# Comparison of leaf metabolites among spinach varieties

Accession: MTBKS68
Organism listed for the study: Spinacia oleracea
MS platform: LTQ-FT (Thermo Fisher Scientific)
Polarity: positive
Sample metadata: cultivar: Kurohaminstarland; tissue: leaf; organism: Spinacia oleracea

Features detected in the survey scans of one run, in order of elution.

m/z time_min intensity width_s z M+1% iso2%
609.299 11.62 6.1e3 22 - - -
726.357 11.68 2.2e4 33 1 38 -
174.131 11.68 1.5e4 19 - - -
198.185 11.68 1.0e4 18 - - -
753.064 11.68 8.0e3 23 - - -
810.951 11.68 5.5e3 21 - - -
378.027 11.77 1.2e4 107 - - -
1232.789 11.82 1.7e4 13 - - -
132.101 11.85 2.4e4 24 - - -
810.898 11.85 1.7e4 70 - - -
376.030 11.85 1.6e4 283 - - -
380.300 11.87 4.4e4 18 - - -
394.319 11.87 2.4e4 10 - - -
474.217 11.87 2.0e4 19 - - -
132.101 11.87 1.3e4 15 - - -
235.177 11.87 1.2e4 50 - - -
1495.691 11.90 3.4e4 17 - - -
609.258 11.90 1.7e4 39 - - -
1102.697 11.90 1.5e4 61 - - -
338.253 11.90 1.4e4 29 - - -
223.105 12.06 2.6e4 10 - - -
198.185 12.06 8.8e3 14 - - -
380.032 12.15 3.9e4 13 - - -
612.207 12.15 2.1e4 14 - - -
610.210 12.15 1.4e4 13 - - -
266.232 12.17 2.3e4 14 - - -
469.353 12.17 1.5e4 7 - - -
132.102 12.20 3.3e4 22 - - -
174.131 12.20 2.2e4 11 - - -
236.184 12.25 1.8e4 55 - - -
380.300 12.27 4.4e4 10 - - -
263.196 12.27 4.4e4 10 - - -
412.217 12.27 3.3e4 11 - - -
394.332 12.30 2.7e4 11 - - -
132.101 12.30 1.6e4 13 - - -
394.324 12.33 2.2e4 19 - - -
179.118 12.36 3.4e4 10 - - -
544.259 12.36 2.4e4 12 - - -
266.232 12.47 2.1e4 11 - - -
236.184 12.49 1.4e4 22 - - -
612.207 12.49 1.4e4 31 - - -
328.160 12.52 1.2e4 9 - - -
469.353 12.55 1.7e4 23 - - -
198.185 12.55 1.2e4 28 - - -
380.032 12.58 3.4e4 21 - - -
540.946 12.58 1.8e4 14 - - -
391.284 12.58 1.1e4 35 - - -
294.264 12.58 1.1e4 10 - - -
495.114 12.58 9.0e3 21 - - -
188.019 12.58 7.1e3 26 - - -
266.232 12.61 3.6e4 21 - - -
224.185 12.65 1.1e4 16 - - -
1139.648 12.65 1.1e4 24 - - -
143.118 12.65 7.8e3 36 - - -
810.433 12.65 6.9e3 21 - - -
818.913 12.65 4.3e3 9 - - -
173.128 12.70 3.8e4 24 - - -
538.127 12.70 2.6e4 16 - - -
810.397 12.70 1.2e4 22 - - -
493.116 12.70 7.0e3 22 - - -
377.041 12.73 2.7e4 19 - - -
416.118 12.73 1.1e4 9 - - -
142.097 12.73 6.2e3 12 - - -
304.640 12.76 8.7e3 31 - - -
267.236 12.79 7.3e3 16 - - -
810.933 12.79 6.2e3 20 - - -
195.087 12.79 5.9e3 20 - - -
1120.726 12.82 6.5e3 14 - - -
249.206 12.85 1.4e4 55 - - -
470.357 12.85 8.7e3 21 - - -
539.609 12.85 7.9e3 12 - - -
469.353 12.88 1.4e4 8 - - -
204.086 12.88 7.0e3 37 - - -
173.128 12.93 3.5e4 16 - - -
377.041 12.96 2.6e4 20 - - -
240.145 12.96 8.6e3 10 - - -
209.128 12.99 1.2e4 13 - - -
380.023 12.99 4.1e3 18 - - -
316.270 13.02 2.3e4 9 - - -
168.102 13.02 1.5e4 22 - - -
236.183 13.02 1.1e4 9 - - -
188.019 13.02 9.3e3 31 - - -
818.913 13.02 5.7e3 12 - - -
198.185 13.05 1.2e4 41 - - -
609.264 13.05 1.1e4 79 - - -
199.192 13.07 5.6e4 12 - - -
266.232 13.07 3.3e4 24 - - -
812.415 13.07 8.4e3 10 - - -
382.029 13.10 6.8e3 34 - - -
626.970 13.18 9.7e3 8 - - -
430.191 13.21 5.0e4 6 - - -
731.631 13.21 2.0e4 21 - - -
447.991 13.25 1.0e4 12 - - -
142.097 13.25 7.9e3 49 - - -
731.464 13.28 2.0e4 41 - - -
285.083 13.28 1.9e4 6 - - -
1120.728 13.28 8.0e3 41 - - -
266.232 13.31 3.6e4 20 - - -
478.137 13.31 1.4e4 10 - - -
539.615 13.31 9.9e3 14 - - -
143.118 13.34 8.4e3 26 - - -
540.611 13.39 3.3e4 49 - - -
236.184 13.39 2.0e4 32 - - -
469.353 13.39 2.0e4 12 - - -
627.113 13.39 1.7e4 14 - - -
195.087 13.39 5.6e3 84 - - -
380.032 13.42 4.6e4 31 - - -
377.041 13.42 2.7e4 12 - - -
207.112 13.42 7.6e3 18 - - -
609.299 13.42 6.0e3 49 - - -
405.208 13.42 5.7e3 10 - - -
811.887 13.42 4.8e3 12 - - -
209.128 13.45 5.5e4 9 - - -
731.297 13.45 1.6e4 44 - - -
379.038 13.48 1.8e4 23 - - -
414.196 13.48 1.2e4 9 - - -
209.129 13.48 5.9e3 9 - - -
541.280 13.51 8.6e3 32 - - -
247.128 13.54 1.1e4 13 - - -
286.139 13.54 6.0e3 8 - - -
224.185 13.57 1.5e4 18 - - -
350.101 13.57 1.2e4 17 - - -
731.799 13.61 8.9e3 13 - - -
207.112 13.61 8.4e3 8 - - -
382.029 13.61 7.4e3 53 - - -
380.032 13.64 4.4e4 13 - - -
270.154 13.64 2.1e4 10 - - -
269.811 13.64 6.8e3 13 - - -
1118.720 13.70 2.3e4 84 - - -
239.139 13.70 1.8e4 13 - - -
188.019 13.70 7.5e3 15 - - -
378.031 13.73 1.5e4 31 - - -
173.128 13.73 1.4e4 9 - - -
143.118 13.73 7.4e3 13 - - -
266.232 13.76 3.6e4 23 - - -
380.041 13.76 4.1e3 20 - - -
198.112 13.78 4.6e4 6 - - -
374.108 13.78 3.7e4 17 - - -
236.184 13.78 2.1e4 30 - - -
247.129 13.78 1.7e4 9 - - -
198.185 13.78 1.1e4 13 - - -
253.128 13.78 8.7e3 13 - - -
607.264 13.78 7.6e3 45 - - -
377.041 13.83 3.2e4 33 - - -
1119.723 13.86 1.5e4 87 - - -
249.206 13.86 1.4e4 30 - - -
550.235 13.89 9.5e3 16 - - -
188.019 13.89 6.5e3 15 - - -
402.196 13.92 5.1e4 7 - - -
239.139 13.92 3.5e4 18 - - -
540.946 13.92 3.1e4 9 - - -
198.185 13.92 1.1e4 9 - - -
810.378 13.95 1.6e4 436 - - -
224.185 13.95 1.3e4 11 - - -
470.356 13.95 7.9e3 34 - - -
394.307 13.95 7.8e3 17 - - -
380.032 14.00 4.8e4 43 - - -
266.232 14.00 3.9e4 27 1 11 -
143.118 14.00 6.4e3 25 - - -
377.033 14.00 4.2e3 13 - - -
726.358 14.08 8.0e3 28 - - -
394.314 14.08 7.6e3 9 - - -
207.159 14.08 6.6e3 51 - - -
372.186 14.11 2.1e4 8 - - -
385.170 14.14 3.5e4 7 - - -
423.126 14.14 1.4e4 18 - - -
253.128 14.14 1.2e4 7 - - -
198.185 14.14 8.3e3 26 - - -
582.275 14.17 5.7e4 9 - - -
377.041 14.17 2.6e4 11 - - -
315.191 14.17 1.3e4 10 - - -
243.181 14.17 1.0e4 13 - - -
188.019 14.23 7.8e3 15 - - -
566.153 14.27 1.9e4 6 - - -
359.154 14.27 1.7e4 12 - - -
249.206 14.27 1.5e4 23 - - -
488.685 14.27 1.2e4 18 - - -
173.128 14.27 1.0e4 21 - - -
418.170 14.30 4.2e4 8 - - -
550.249 14.30 3.7e4 8 - - -
664.201 14.30 3.6e4 10 1 25 -
142.097 14.30 9.1e3 34 - - -
811.381 14.30 6.6e3 112 - - -
609.298 14.30 6.1e3 20 - - -
731.464 14.36 7.7e3 13 - - -
638.460 14.39 4.2e4 7 - - -
359.155 14.39 3.8e4 7 2 44 -
377.041 14.39 3.2e4 15 - - -
797.072 14.39 2.5e4 9 2 86 -
224.185 14.39 1.3e4 17 - - -
717.301 14.42 1.6e4 13 - - -
698.334 14.42 9.8e3 7 - - -
460.193 14.45 2.9e4 15 - - -
166.084 14.49 4.5e4 11 1 22 -
414.285 14.52 2.6e4 11 - - -
1495.689 14.52 2.0e4 35 - - -
394.316 14.52 1.3e4 25 - - -
166.087 14.55 3.9e4 15 - - -
433.127 14.55 1.4e4 36 - - -
810.897 14.55 1.1e4 33 - - -
810.935 14.58 8.2e3 13 - - -
607.263 14.60 8.8e3 19 - - -
651.251 14.63 4.2e4 8 - - -
651.451 14.63 4.1e4 10 - - -
249.206 14.63 1.5e4 46 - - -
651.851 14.66 2.0e4 10 - - -
384.114 14.71 3.5e4 13 - - -
379.038 14.80 2.1e4 9 - - -
224.185 14.80 1.4e4 16 - - -
173.128 14.80 9.3e3 18 - - -
380.032 14.83 5.2e4 43 - - -
236.184 14.83 2.4e4 24 - - -
294.264 14.83 1.1e4 25 - - -
269.811 14.83 7.4e3 39 - - -
236.180 14.83 4.0e3 12 - - -
516.229 14.86 1.1e4 10 - - -
818.410 14.89 1.0e4 12 - - -
636.843 14.89 8.9e3 10 - - -
539.610 14.89 7.8e3 21 - - -
637.244 14.94 2.6e4 8 - - -
637.044 14.94 2.4e4 12 - - -
143.118 14.94 6.2e3 28 - - -
220.118 14.97 2.4e4 14 - - -
304.640 14.97 8.1e3 36 - - -
747.219 14.97 5.0e3 19 - - -
142.097 15.00 1.1e4 19 - - -
266.232 15.03 4.0e4 11 - - -
746.234 15.03 3.5e4 16 1 45 -
650.768 15.03 2.1e4 6 - - -
711.197 15.03 1.3e4 18 - - -
198.185 15.03 1.1e4 26 - - -
810.432 15.03 8.6e3 23 - - -
1120.726 15.03 8.2e3 66 - - -
729.207 15.06 2.4e4 16 - - -
536.197 15.06 2.1e4 7 - - -
726.358 15.06 7.0e3 25 - - -
195.087 15.06 5.7e3 10 - - -
380.023 15.09 6.6e3 35 - - -
485.213 15.17 1.2e4 14 - - -
316.085 15.17 1.2e4 17 - - -
448.689 15.17 9.8e3 12 - - -
294.264 15.17 9.1e3 35 - - -
359.751 15.17 8.0e3 34 - - -
188.019 15.17 7.2e3 49 - - -
612.228 15.20 1.9e4 28 - - -
224.185 15.20 1.4e4 36 - - -
142.097 15.20 1.0e4 12 - - -
394.318 15.20 9.8e3 24 - - -
377.041 15.26 3.4e4 55 - - -
236.184 15.26 2.4e4 18 - - -
391.284 15.29 1.4e4 101 - - -
430.191 15.29 1.3e4 14 - - -
609.263 15.29 1.1e4 104 - - -
539.615 15.29 7.6e3 20 - - -
408.689 15.32 2.1e4 10 - - -
286.470 15.32 8.4e3 10 - - -
235.182 15.40 1.0e4 14 - - -
434.724 15.49 4.0e4 11 2 40 -
249.206 15.49 1.4e4 7 - - -
621.276 15.49 9.2e3 29 - - -
629.259 15.52 2.5e4 10 3 92 -
229.154 15.52 8.3e3 12 - - -
380.024 15.52 4.5e3 12 - - -
610.262 15.56 4.3e3 31 - - -
266.232 15.59 4.3e4 46 1 13 -
1118.720 15.59 2.8e4 139 - - -
236.184 15.59 2.3e4 12 - - -
698.249 15.59 1.3e4 9 - - -
377.041 15.64 3.6e4 22 - - -
726.358 15.64 6.8e3 31 - - -
142.097 15.67 1.3e4 30 - - -
540.946 15.70 2.2e4 82 - - -
249.206 15.73 1.7e4 14 - - -
269.810 15.73 7.6e3 16 - - -
469.353 15.77 1.7e4 13 - - -
198.185 15.77 1.0e4 15 - - -
410.165 15.77 9.2e3 13 - - -
207.159 15.77 7.7e3 110 - - -
810.447 15.80 4.2e3 16 - - -
377.041 15.85 3.2e4 13 - - -
536.197 15.85 2.4e4 16 - - -
142.097 15.88 1.2e4 11 - - -
294.264 15.88 1.1e4 14 - - -
1140.653 15.88 8.0e3 23 - - -
188.019 15.88 7.3e3 14 - - -
256.175 15.91 2.3e4 11 - - -
284.207 15.94 1.4e4 8 - - -
198.185 15.94 1.0e4 14 - - -
607.264 15.94 6.9e3 38 - - -
904.233 15.94 6.5e3 13 - - -
609.299 15.94 5.8e3 104 - - -
553.597 15.94 5.8e3 14 - - -
256.175 15.97 2.7e4 8 - - -
541.281 15.97 1.0e4 60 - - -
266.232 16.01 3.7e4 27 - - -
488.169 16.01 1.2e4 14 - - -
609.262 16.01 1.0e4 73 - - -
810.432 16.01 8.7e3 20 - - -
143.118 16.01 6.5e3 37 - - -
1123.678 16.01 5.3e3 13 - - -
392.148 16.04 1.5e4 16 - - -
951.260 16.09 2.2e4 9 - - -
698.249 16.09 2.2e4 14 - - -
359.744 16.12 6.1e3 14 - - -
786.163 16.15 3.5e4 14 1 36 -
524.228 16.15 2.4e4 7 - - -
393.585 16.15 1.5e4 14 - - -
559.296 16.15 1.2e4 14 - - -
1103.699 16.15 5.8e3 39 - - -
189.017 16.15 4.9e3 18 - - -
342.176 16.18 2.9e4 16 - - -
312.153 16.18 1.7e4 11 - - -
325.149 16.18 1.3e4 9 - - -
379.038 16.21 2.6e4 36 - - -
460.090 16.21 1.5e4 15 - - -
382.029 16.21 8.8e3 19 - - -
359.750 16.21 8.8e3 20 - - -
594.240 16.24 3.1e4 14 - - -
810.398 16.24 1.7e4 27 - - -
224.185 16.24 1.6e4 50 - - -
312.155 16.24 1.1e4 10 - - -
356.155 16.24 7.3e3 17 - - -
377.041 16.27 3.7e4 20 - - -
337.151 16.27 2.5e4 6 - - -
469.353 16.27 1.8e4 55 - - -
142.097 16.27 1.3e4 44 - - -
188.019 16.27 7.5e3 36 - - -
376.045 16.27 4.7e3 58 - - -
504.721 16.32 1.8e4 12 - - -
465.201 16.32 1.6e4 12 - - -
818.913 16.32 5.5e3 33 - - -
386.201 16.34 2.7e4 5 - - -
346.494 16.34 2.3e4 8 - - -
518.736 16.34 1.7e4 13 - - -
624.212 16.34 9.2e3 10 - - -
294.264 16.34 8.9e3 23 - - -
377.033 16.34 4.4e3 17 - - -
266.232 16.37 4.4e4 24 1 20 -
377.041 16.37 3.3e4 14 1 17 -
413.141 16.37 2.4e4 12 - - -
1119.724 16.37 2.0e4 95 - - -
336.814 16.37 1.1e4 13 - - -
394.308 16.40 8.8e3 33 - - -
1101.694 16.43 2.2e4 208 - - -
143.117 16.43 7.6e3 12 - - -
385.185 16.46 1.8e4 10 - - -
245.091 16.46 1.4e4 10 - - -
810.933 16.46 1.0e4 23 - - -
266.232 16.54 3.5e4 18 - - -
235.182 16.54 1.1e4 22 - - -
324.206 16.54 9.1e3 25 - - -
304.641 16.57 6.7e3 120 - - -
1123.679 16.57 6.6e3 13 - - -
520.166 16.57 6.2e3 11 - - -
223.133 16.61 1.1e4 8 - - -
377.041 16.67 3.3e4 13 - - -
394.301 16.67 8.8e3 31 - - -
380.028 16.67 6.4e3 87 - - -
236.184 16.70 2.4e4 17 - - -
732.270 16.70 2.3e4 15 - - -
339.128 16.70 1.3e4 15 - - -
223.442 16.70 7.8e3 26 - - -
753.064 16.70 6.8e3 30 - - -
356.155 16.74 2.3e4 15 - - -
379.038 16.74 2.2e4 13 - - -
224.186 16.74 1.6e4 14 - - -
142.097 16.74 1.5e4 15 - - -
710.192 16.79 3.3e4 24 - - -
470.356 16.79 9.2e3 43 - - -
307.805 16.82 3.9e4 5 3 86 -
298.462 16.84 3.1e4 7 - - -
206.100 16.84 2.5e4 9 - - -
376.029 16.87 2.0e4 225 - - -
142.097 16.87 1.6e4 21 - - -
811.918 16.90 2.3e4 35 - - -
574.239 16.90 2.2e4 7 - - -
521.201 16.90 1.1e4 12 - - -
593.181 16.90 7.5e3 13 - - -
905.354 16.93 1.9e4 8 - - -
610.210 16.93 1.2e4 67 - - -
123.062 16.93 1.0e4 8 - - -
188.019 16.93 8.8e3 28 - - -
811.276 16.93 7.8e3 9 - - -
246.122 16.96 5.6e4 10 - - -
102.549 16.96 1.9e4 8 - - -
623.207 16.96 1.8e4 8 - - -
1495.685 16.96 1.6e4 38 - - -
102.548 16.96 8.2e3 12 - - -
605.281 17.00 3.4e4 10 - - -
102.549 17.00 1.9e4 10 - - -
249.206 17.00 1.6e4 53 - - -
300.201 17.03 3.3e4 10 - - -
573.265 17.03 1.6e4 5 - - -
791.642 17.06 4.8e4 7 - - -
389.107 17.06 1.9e4 9 - - -
609.264 17.06 1.1e4 48 - - -
553.260 17.06 8.8e3 20 - - -
791.390 17.09 3.2e4 7 2 132 -
406.134 17.09 3.0e4 20 - - -
236.184 17.09 2.6e4 22 - - -
